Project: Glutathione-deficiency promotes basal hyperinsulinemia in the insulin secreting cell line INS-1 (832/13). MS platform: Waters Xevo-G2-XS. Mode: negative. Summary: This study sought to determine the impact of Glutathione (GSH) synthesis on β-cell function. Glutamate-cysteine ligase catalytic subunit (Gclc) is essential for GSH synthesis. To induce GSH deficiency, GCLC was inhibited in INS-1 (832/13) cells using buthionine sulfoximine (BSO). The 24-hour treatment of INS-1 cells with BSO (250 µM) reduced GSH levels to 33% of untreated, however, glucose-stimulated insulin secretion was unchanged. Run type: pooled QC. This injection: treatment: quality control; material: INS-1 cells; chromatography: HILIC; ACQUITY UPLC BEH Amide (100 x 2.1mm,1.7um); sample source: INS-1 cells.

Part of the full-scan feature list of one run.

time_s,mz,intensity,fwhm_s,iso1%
136,798.531,2.2e4,2,-
136,834.526,7.6e3,10,50
136,693.447,6.7e3,8,-
136,814.559,9.1e4,4,37
136,800.548,5.7e4,4,-
136,764.803,3.5e4,2,-
136,248.970,1.3e4,4,-
136,711.494,6.2e3,5,-
136,756.555,6.8e4,4,38
136,799.557,1.5e4,4,-
136,480.307,1.2e4,8,-
136,898.581,7.7e3,6,-
136,478.292,7.0e3,10,30
136,445.270,6.3e3,11,-
137,697.480,5.0e4,4,-
137,801.562,3.1e4,4,-
137,816.865,1.3e4,2,-
137,506.324,6.1e3,8,-
137,231.976,5.7e3,3,-
137,699.496,8.6e4,6,-
137,758.568,5.1e4,5,-
137,741.524,4.4e4,6,-
137,698.488,3.8e4,4,-
137,821.576,3.6e4,5,-
137,818.879,3.3e4,2,-
137,744.831,3.1e4,2,-
137,762.789,2.7e4,2,-
137,742.815,1.9e4,3,-
137,341.267,1.3e4,3,26
137,900.586,7.8e3,21,65
137,728.522,5.6e4,5,39
137,804.862,1.1e4,2,-
137,755.483,1.0e4,8,-
137,685.479,9.4e3,7,-
137,900.600,9.0e3,3,-
138,872.566,1.2e4,4,-
138,738.784,1.0e4,2,-
138,673.478,5.0e4,5,34
138,669.448,1.3e4,6,67
138,256.233,9.9e3,5,-
138,700.499,7.3e4,5,32
138,790.839,5.4e4,3,4
138,645.449,4.9e4,4,34
138,716.791,4.8e4,3,10
138,528.271,4.6e4,10,29
138,773.545,2.7e4,5,-
138,776.824,1.9e4,2,-
138,552.271,1.8e4,11,33
138,734.481,1.6e4,3,49
138,248.973,1.3e4,5,-
138,704.462,1.1e4,3,50
138,659.462,1.1e4,4,-
138,717.014,9.2e3,2,-
138,554.286,9.0e3,12,-
138,670.450,8.8e3,6,-
138,791.070,8.5e3,2,-
139,419.255,1.1e4,4,26
139,417.241,6.5e3,7,31
139,702.507,4.6e4,4,34
139,727.453,1.6e4,4,-
139,710.476,1.4e4,3,49
139,667.431,7.8e3,6,45
139,429.332,5.7e3,9,27
140,643.432,1.7e4,4,55
140,858.546,7.7e3,6,-
140,231.976,7.1e3,17,-
140,781.503,6.3e3,3,-
140,265.049,1.3e4,14,-
140,704.521,1.4e4,3,39
140,617.417,8.6e3,5,43
141,690.504,9.6e4,3,30
141,712.492,2.8e4,6,44
141,721.478,1.1e4,11,-
141,660.461,6.9e3,8,-
141,619.431,6.6e3,3,40
141,720.482,5.5e3,4,-
142,187.008,7.5e3,47,-
142,736.507,3.7e4,3,39
142,686.476,2.4e4,6,45
142,676.491,8.9e3,3,43
142,662.475,2.6e4,3,36
142,901.537,5.9e3,4,-
142,902.550,5.8e3,5,50
143,929.580,6.1e3,4,-
143,155.945,5.7e3,8,-
143,234.920,5.5e3,5,-
143,173.956,6.3e3,18,-
144,126.001,3.4e4,6,-
144,169.990,1.1e4,6,-
144,176.977,7.2e3,8,-
144,202.026,6.3e3,39,-
144,329.189,9.1e3,8,-
144,251.994,6.1e3,7,-
144,191.972,5.8e3,6,-
144,784.582,5.4e3,6,-
145,94.979,7.5e4,45,-
145,232.922,4.3e4,9,16
145,391.284,1.6e4,5,28
145,256.233,8.0e3,9,-
145,154.946,7.4e4,17,-
